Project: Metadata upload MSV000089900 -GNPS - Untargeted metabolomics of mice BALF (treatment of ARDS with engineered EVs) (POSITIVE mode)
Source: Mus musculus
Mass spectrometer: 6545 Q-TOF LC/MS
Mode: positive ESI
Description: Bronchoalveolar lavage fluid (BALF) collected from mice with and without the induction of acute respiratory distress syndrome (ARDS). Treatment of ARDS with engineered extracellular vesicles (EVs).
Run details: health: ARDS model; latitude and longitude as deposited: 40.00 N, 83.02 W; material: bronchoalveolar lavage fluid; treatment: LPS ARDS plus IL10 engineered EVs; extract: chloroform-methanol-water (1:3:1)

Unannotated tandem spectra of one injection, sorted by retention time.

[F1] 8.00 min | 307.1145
58.062 9
99.035 6
127.070 4
136.075 7
139.006 3
149.024 7
151.035 3
162.129 13
169.032 4
174.052 4
205.083 3
210.960 14
219.096 6
220.889 5
224.925 5
224.988 4
228.931 3
229.937 4
238.924 8
239.967 7
242.872 3
247.107 4
255.910 6
256.901 5
256.955 4
264.864 4
269.893 4
269.944 5
270.967 3
271.188 3
272.889 3
273.863 13
274.870 4
288.915 4
289.175 7
307.114 100

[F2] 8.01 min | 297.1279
66.008 19
84.042 16
90.030 7
107.086 17
120.078 5
121.063 7
123.042 9
131.087 29
137.074 20
175.073 8
175.866 6
191.066 22
202.929 4
204.889 6
204.980 7
205.079 13
209.076 100
209.139 3
215.961 11
218.931 15
229.869 6
235.860 15
235.878 10
246.852 11
246.881 14
246.956 7
250.914 11
251.087 13
254.012 7
258.911 7
260.943 4
261.949 3
279.081 7
280.010 5
280.820 4
297.131 60

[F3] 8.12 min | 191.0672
55.016 5
84.957 15
144.983 23
145.012 11
145.050 7
154.978 3
158.884 5
159.037 2
159.887 8
163.014 4
172.995 22
173.017 6
174.125 3
181.985 13
182.005 18
191.066 100

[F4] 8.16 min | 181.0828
58.960 4
84.960 100
88.951 5
90.975 7
104.949 7
116.930 20
116.976 20
123.027 4
132.989 6
134.940 8
150.909 6
150.963 10
174.878 4

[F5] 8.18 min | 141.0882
56.964 11
60.078 9
64.936 13
76.928 6
79.051 4
80.948 6
82.944 6
96.926 7
108.953 64
109.024 62
109.951 2
113.096 5
123.009 15
131.943 4
141.088 100

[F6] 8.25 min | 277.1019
58.072 11
84.959 46
95.081 4
114.970 5
129.052 9
141.002 8
144.993 6
160.956 12
162.936 14
169.069 9
180.872 8
182.896 7
189.042 9
189.081 11
194.858 11
199.963 22
208.863 5
208.917 13
212.920 8
212.985 10
213.869 13
217.099 5
222.916 7
224.907 11
226.843 12
226.905 43
226.920 25
231.098 14
235.871 8
240.902 10
258.829 4
258.956 4
259.071 12
259.090 16
259.893 12
277.102 100

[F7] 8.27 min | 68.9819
61.072 14
68.980 100

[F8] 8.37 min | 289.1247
101.055 2
129.004 3
169.015 4
172.867 2
173.064 4
185.009 1
195.149 1
199.087 3
208.104 2
217.103 11
224.912 3
252.898 1
261.090 7
289.125 100

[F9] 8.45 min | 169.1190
68.983 4
71.011 10
76.927 8
88.998 8
90.947 10
92.963 28
95.044 13
95.054 4
103.013 6
107.138 3
109.065 16
114.927 21
118.919 51
119.008 100
133.022 22
136.930 59
140.952 5
150.960 8
151.037 18
169.118 7

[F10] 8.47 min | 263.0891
61.036 34
84.961 89
87.043 28
102.968 27
123.111 40
156.888 100
162.057 20
173.044 7
180.964 27
182.886 45
198.937 66
202.893 19
212.890 31
212.946 15
212.984 45
216.852 11
225.856 42
230.922 33
244.881 55
244.919 38

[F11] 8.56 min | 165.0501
56.941 3
101.007 4
121.001 3
132.902 10
132.922 4
132.958 100
133.027 7
137.040 4
147.004 11
147.040 24
155.937 4
165.050 45

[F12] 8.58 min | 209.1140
76.927 1
90.902 1
146.974 6
153.011 5
171.026 2
176.989 2
177.013 6
177.054 1
190.941 4
190.965 4
191.009 12
191.045 8
199.959 2
209.113 100

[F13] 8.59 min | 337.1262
103.031 3
111.004 5
125.022 4
129.101 1
142.939 1
189.004 2
203.104 4
204.835 2
205.080 7
209.066 6
213.846 4
217.201 4
243.058 3
249.107 24
265.729 1
268.894 1
277.100 7
279.119 4
286.843 1
290.993 2
291.109 1
296.870 4
300.847 7
300.883 8
300.909 5
305.184 1
311.883 9
319.140 2
319.358 7
324.057 3
337.125 100

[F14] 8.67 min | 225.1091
69.070 13
84.958 54
84.982 7
148.950 33
149.041 36
156.955 25
160.937 100
160.984 4
161.024 19
161.125 5
162.057 32
164.955 63
169.923 53
169.950 6
172.928 40
174.962 22
178.951 28
178.972 12
179.943 43
181.910 27
189.968 34
192.931 35
193.045 41
198.229 3
206.956 42
207.006 5
210.077 17
225.110 50

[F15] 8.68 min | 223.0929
67.981 22
84.958 40
102.056 44
103.013 39
123.078 9
128.943 100
128.989 4
136.992 71
147.003 48
158.979 54
160.966 21
172.930 21
172.972 32
174.158 5
178.958 24
181.124 30
190.881 70
190.940 38
190.965 15
205.770 5

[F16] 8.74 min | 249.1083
56.964 7
84.959 9
90.980 25
138.999 12
140.989 6
152.102 31
155.036 20
157.049 25
159.028 22
160.900 30
162.927 22
170.921 3
173.989 42
175.002 28
176.981 11
180.969 8
184.879 15
186.917 3
188.913 3
189.054 6
198.939 55
198.983 35
202.920 30
203.036 10
204.979 11
212.901 31
216.888 4
217.003 8
230.927 19
231.038 11
236.164 20
249.106 100

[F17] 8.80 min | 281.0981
84.960 2
90.982 8
136.076 3
160.989 8
165.933 4
177.018 6
179.928 7
183.907 6
188.910 15
188.956 1
193.079 13
196.950 5
198.927 27
201.882 7
212.946 12
216.941 20
221.075 1
226.865 13
226.959 7
230.911 19
230.953 15
231.953 5
248.968 3
263.124 4
263.231 1
281.097 100

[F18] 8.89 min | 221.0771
54.085 11
55.935 79
84.960 87
90.975 93
120.014 37
120.956 6
127.003 12
130.835 8
137.113 14
152.900 100
171.009 78
171.044 5
173.878 50
174.878 36
176.961 8
184.955 47
184.971 10
188.980 20
191.021 16
202.959 15
203.197 9
203.941 12
214.261 12

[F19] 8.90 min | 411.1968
111.007 1
157.974 1
169.047 5
169.082 1
179.104 3
181.079 2
209.108 2
214.918 3
223.049 2
223.086 2
235.061 7
249.012 1
267.122 16
277.175 4
283.130 1
287.156 1
292.121 1
300.844 2
300.885 1
305.168 4
323.149 2
323.182 33
323.282 1
329.815 2
331.047 2
341.368 4
347.115 1
351.020 2
353.107 1
359.924 1
360.868 2
365.186 1
372.891 1
393.188 3
393.993 2
411.196 100

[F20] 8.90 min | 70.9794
70.981 14
71.005 4
71.049 100

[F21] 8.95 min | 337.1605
84.041 20
87.980 8
123.039 13
127.000 10
130.885 12
153.017 16
162.067 6
181.095 9
193.082 8
196.052 17
210.874 9
215.106 15
219.136 8
233.113 12
237.070 16
240.888 13
247.831 12
249.072 8
249.112 39
249.147 70
254.866 7
254.916 9
268.931 10
275.123 14
282.878 15
282.934 6
284.923 6
286.901 12
286.920 7
287.057 12
287.839 10
298.891 6
300.847 22
300.884 10
319.153 21
337.160 100

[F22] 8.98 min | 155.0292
90.978 3
122.928 24
123.003 100
124.962 4
135.024 3
155.029 52

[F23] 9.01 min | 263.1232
56.050 5
80.990 5
84.958 13
84.991 1
85.962 4
107.026 3
153.065 6
165.017 1
175.892 3
184.010 2
186.898 6
187.039 8
187.078 1
194.872 7
198.914 3
198.940 6
200.908 1
200.930 2
203.063 4
205.083 4
206.097 3
206.895 3
206.910 2
212.881 7
212.946 2
213.005 4
216.996 1
218.093 2
226.959 5
230.885 4
231.029 2
244.867 2
244.933 3
244.960 8
244.987 3
263.125 100

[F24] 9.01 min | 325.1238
84.958 71
123.041 29
165.087 41
175.042 72
177.088 50
179.067 24
180.064 52
195.100 33
205.083 33
211.024 25
228.912 26
228.936 71
235.088 35
242.876 65
242.910 42
251.900 61
256.955 100
256.988 25
257.954 35
258.909 37
260.960 32
263.953 25
265.858 23
267.119 27
269.161 30
272.862 28
274.893 24
275.825 75
277.141 39
278.878 21
288.852 58
293.138 54
305.058 21
306.938 31
307.082 63
307.152 86

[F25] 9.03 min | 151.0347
72.937 7
75.000 7
84.959 13
86.955 36
88.950 14
88.978 10
88.998 30
90.996 11
101.009 10
101.939 4
102.968 13
103.014 100
116.931 11
118.975 13
119.006 8
120.989 4
121.014 9
122.951 8
132.977 5
133.025 38
133.913 6

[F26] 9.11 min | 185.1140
58.072 16
74.929 75
120.953 10
120.969 9
121.002 43
122.967 21
124.912 9
124.971 38
134.961 11
135.018 17
136.984 69
138.963 24
139.012 17
152.901 21
152.955 15
152.978 53
153.003 3
153.030 17
166.973 23
166.994 50
185.115 100

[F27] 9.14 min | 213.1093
55.052 27
56.966 37
67.052 15
82.945 51
83.031 4
84.959 100
118.917 29
121.100 41
134.943 36
139.007 52
148.999 28
151.058 31
153.022 20
162.934 56
163.013 33
164.976 14
165.844 9
180.861 5
180.972 79
180.998 41
181.065 60
191.126 14
194.912 5
195.032 42
195.066 9
195.101 14
204.040 43

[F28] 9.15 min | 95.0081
64.997 6
65.028 1
66.983 7
76.928 9
76.945 1
76.979 5
77.052 1
80.990 4
92.993 16
95.008 100

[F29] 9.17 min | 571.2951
83.047 4
125.057 4
134.100 5
147.062 9
151.075 3
153.090 5
161.091 5
172.104 4
183.116 3
184.068 6
185.089 4
201.127 5
202.975 5
220.137 4
246.175 5
252.145 4
323.179 4
397.078 4
405.217 6
407.225 7
408.005 5
419.258 6
446.863 3
449.232 4
457.808 5
497.224 9
523.271 3
553.280 100
571.301 58

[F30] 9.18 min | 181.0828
84.957 12
88.952 4
116.985 81
130.965 11
133.002 4
134.941 5
139.950 4
144.983 3
148.935 10
149.007 55
149.941 3
162.933 10
162.988 6
163.018 3
164.134 5
164.968 12
181.082 100

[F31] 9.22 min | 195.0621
84.959 100
92.058 16
95.017 16
119.045 3
125.072 6
130.943 4
132.963 13
133.046 4
139.915 13
144.978 5
145.817 4
147.016 18
148.957 15
150.098 5
150.870 4
162.935 12
176.959 10

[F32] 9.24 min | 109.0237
59.006 7
76.928 28
77.107 13
79.012 58
88.977 24
92.953 10
92.981 5
99.962 18
99.982 3
101.006 31
109.024 100

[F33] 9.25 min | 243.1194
56.965 87
80.948 10
84.960 100
92.948 23
111.040 43
114.093 24
115.074 34
124.034 19
129.053 13
149.096 18
155.113 30
167.034 31
178.907 33
178.931 56
181.072 14
182.969 22
185.116 13
190.943 28
192.934 40
192.960 22
193.082 16
206.882 25
206.928 20
206.969 31
206.999 7
207.890 14
208.909 15
209.083 25
210.948 16
210.989 6
211.025 42
211.084 8
224.905 27
224.931 17
224.982 29
243.115 66

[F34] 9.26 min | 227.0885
84.960 16
88.978 4
181.124 4
194.855 4
194.887 3
194.934 64
194.961 30
209.051 3
213.138 2
217.872 4
227.085 100

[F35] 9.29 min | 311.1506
211.097 2
252.085 1
260.940 5
265.097 2
269.129 2
274.965 5
277.946 2
278.839 1
278.890 2
278.958 19
279.065 3
279.255 1
279.960 6
287.974 7
292.920 2
292.973 2
293.001 3
293.916 4
294.850 1
297.932 2
301.942 4
311.148 100

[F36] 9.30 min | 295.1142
215.259 1
221.117 3
230.885 2
230.975 5
232.875 1
235.093 4
235.131 5
253.899 10
253.979 1
256.049 3
256.932 1
258.911 4
258.992 4
259.981 3
262.881 5
262.922 3
262.987 10
263.905 4
263.986 5
265.231 3
275.966 1
276.943 2
276.972 3
277.013 2
279.061 5
295.115 100

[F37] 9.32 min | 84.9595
56.966 28
82.960 18
84.959 100

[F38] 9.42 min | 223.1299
84.959 74
95.005 30
101.079 4
105.033 43
121.098 26
128.957 18
145.990 16
158.975 10
161.880 9
164.940 33
164.972 3
172.931 100
172.972 29
175.004 7
175.046 25
176.925 11
178.087 12
186.971 33
187.004 38
190.942 65
190.972 33
191.102 21
204.979 33

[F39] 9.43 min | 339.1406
61.038 10
81.031 21
109.098 12
111.042 16
122.067 16
123.039 31
136.927 14
137.055 32
169.047 17
186.920 43
191.103 21
206.031 19
209.077 100
221.074 21
224.066 14
230.886 22
241.073 32
243.043 11
251.121 18
256.948 9
260.903 18
261.109 12
265.103 8
266.884 19
270.891 26
271.103 8
279.081 13
279.121 86
279.290 8
293.103 21
302.877 22
302.946 10
310.893 17
320.914 10
321.165 42
339.139 77

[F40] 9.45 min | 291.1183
56.965 18
58.064 7
58.960 36
84.959 82
117.002 23
126.898 8
147.116 20
188.932 9
194.864 15
194.887 29
194.910 32
199.013 28
201.038 29
203.102 28
204.901 34
213.037 22
226.871 4
226.902 22
227.085 26
227.104 8
231.046 18
232.903 30
236.928 23
237.856 26
240.915 24
240.941 32
240.962 9
240.984 18
241.939 11
243.163 5
244.884 16
245.108 55
249.108 14
258.885 7
259.975 7
291.121 100
